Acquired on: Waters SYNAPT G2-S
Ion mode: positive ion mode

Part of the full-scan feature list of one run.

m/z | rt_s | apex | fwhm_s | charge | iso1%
225.147 | 300 | 2.3e2 | 24 | - | -
135.117 | 305 | 1.7e3 | 16 | - | -
218.928 | 305 | 9.0e2 | 190 | - | -
245.894 | 305 | 7.3e2 | 59 | - | -
192.948 | 305 | 4.5e2 | 127 | - | -
335.147 | 305 | 3.7e2 | 21 | - | -
332.093 | 305 | 2.8e2 | 24 | - | -
486.231 | 305 | 2.6e2 | 24 | - | -
182.962 | 305 | 2.6e2 | 51 | - | -
309.937 | 305 | 2.2e2 | 56 | - | -
288.921 | 305 | 1.6e2 | 36 | - | -
413.142 | 308 | 1.3e3 | 20 | - | -
180.102 | 308 | 1.3e3 | 16 | - | -
392.128 | 308 | 1.1e3 | 24 | - | -
268.095 | 308 | 7.0e2 | 21 | - | -
250.899 | 308 | 5.6e2 | 67 | - | -
471.183 | 308 | 3.1e2 | 28 | - | -
178.122 | 308 | 2.2e2 | 28 | - | -
261.149 | 308 | 1.9e2 | 23 | - | -
191.106 | 313 | 1.9e3 | 15 | - | -
149.096 | 313 | 1.7e3 | 15 | - | -
137.060 | 313 | 5.8e2 | 20 | - | -
237.934 | 313 | 5.5e2 | 96 | - | -
121.040 | 313 | 4.2e2 | 20 | - | -
137.964 | 313 | 3.6e2 | 100 | - | -
185.069 | 313 | 3.4e2 | 31 | - | -
345.175 | 313 | 2.9e2 | 23 | - | -
201.887 | 313 | 2.1e2 | 48 | - | -
141.959 | 316 | 1.4e3 | 128 | - | -
376.185 | 316 | 1.0e3 | 33 | - | -
193.916 | 316 | 3.9e2 | 108 | - | -
213.923 | 316 | 3.6e2 | 48 | - | -
184.885 | 316 | 3.3e2 | 87 | - | -
268.910 | 320 | 1.2e3 | 112 | - | -
305.184 | 320 | 1.1e3 | 44 | - | -
156.042 | 320 | 5.8e2 | 185 | - | -
165.054 | 320 | 5.1e2 | 28 | - | -
213.110 | 320 | 4.8e2 | 24 | - | -
307.861 | 320 | 3.9e2 | 43 | - | -
473.236 | 320 | 3.2e2 | 36 | - | -
289.107 | 320 | 3.1e2 | 51 | - | -
194.929 | 320 | 2.6e2 | 28 | - | -
168.102 | 320 | 2.6e2 | 39 | - | -
223.906 | 324 | 9.3e2 | 28 | - | -
117.935 | 324 | 9.1e2 | 193 | - | -
177.055 | 324 | 7.7e2 | 24 | - | -
209.939 | 324 | 5.6e2 | 84 | - | -
286.919 | 324 | 1.9e2 | 44 | - | -
186.955 | 324 | 1.6e2 | 31 | - | -
370.220 | 328 | 1.7e3 | 20 | 1 | 20
493.165 | 328 | 1.4e3 | 24 | - | -
253.195 | 328 | 1.3e3 | 21 | - | -
151.922 | 328 | 1.1e3 | 79 | - | -
125.986 | 328 | 1.1e3 | 316 | - | -
112.956 | 328 | 9.1e2 | 120 | - | -
208.943 | 328 | 7.4e2 | 185 | - | -
142.966 | 328 | 7.2e2 | 101 | - | -
278.145 | 328 | 5.0e2 | 24 | - | -
179.916 | 328 | 4.2e2 | 56 | - | -
171.100 | 328 | 3.1e2 | 67 | - | -
567.795 | 328 | 2.9e2 | 24 | - | -
245.077 | 336 | 1.4e3 | 21 | - | -
175.076 | 341 | 1.5e3 | 20 | - | -
331.208 | 341 | 9.8e2 | 25 | - | -
317.118 | 341 | 3.5e2 | 39 | - | -
215.106 | 341 | 2.5e2 | 16 | - | -
225.146 | 344 | 9.6e2 | 20 | - | -
181.933 | 344 | 4.5e2 | 100 | - | -
425.140 | 348 | 2.0e3 | 25 | - | -
407.167 | 348 | 1.4e3 | 28 | - | -
110.009 | 348 | 3.4e2 | 67 | - | -
138.990 | 348 | 2.7e2 | 100 | - | -
126.971 | 352 | 1.1e3 | 160 | - | -
373.144 | 352 | 8.1e2 | 12 | - | -
223.131 | 356 | 1.6e3 | 25 | - | -
305.185 | 356 | 1.3e3 | 33 | - | -
130.050 | 356 | 1.2e3 | 69 | - | -
415.155 | 356 | 8.5e2 | 20 | - | -
175.111 | 361 | 2.0e3 | 33 | - | -
172.976 | 361 | 1.9e3 | 20 | - | -
119.086 | 361 | 1.9e3 | 81 | - | -
155.086 | 361 | 1.9e3 | 17 | - | -
369.150 | 361 | 1.5e3 | 24 | - | -
277.105 | 361 | 1.3e3 | 24 | - | -
236.168 | 361 | 1.2e3 | 24 | - | -
149.059 | 361 | 6.1e2 | 63 | - | -
211.166 | 361 | 4.2e2 | 21 | - | -
467.186 | 364 | 1.6e3 | 24 | - | -
385.181 | 364 | 1.3e3 | 48 | - | -
195.138 | 364 | 1.0e3 | 83 | - | -
433.145 | 364 | 9.4e2 | 37 | - | -
245.117 | 364 | 7.8e2 | 24 | - | -
291.156 | 364 | 7.0e2 | 29 | - | -
427.155 | 369 | 1.9e3 | 16 | - | -
535.213 | 369 | 1.8e3 | 17 | - | -
118.065 | 373 | 1.9e3 | 69 | - | -
161.096 | 373 | 1.6e3 | 58 | - | -
123.117 | 373 | 1.5e3 | 61 | - | -
384.237 | 373 | 1.3e3 | 33 | - | -
397.182 | 373 | 1.2e3 | 32 | - | -
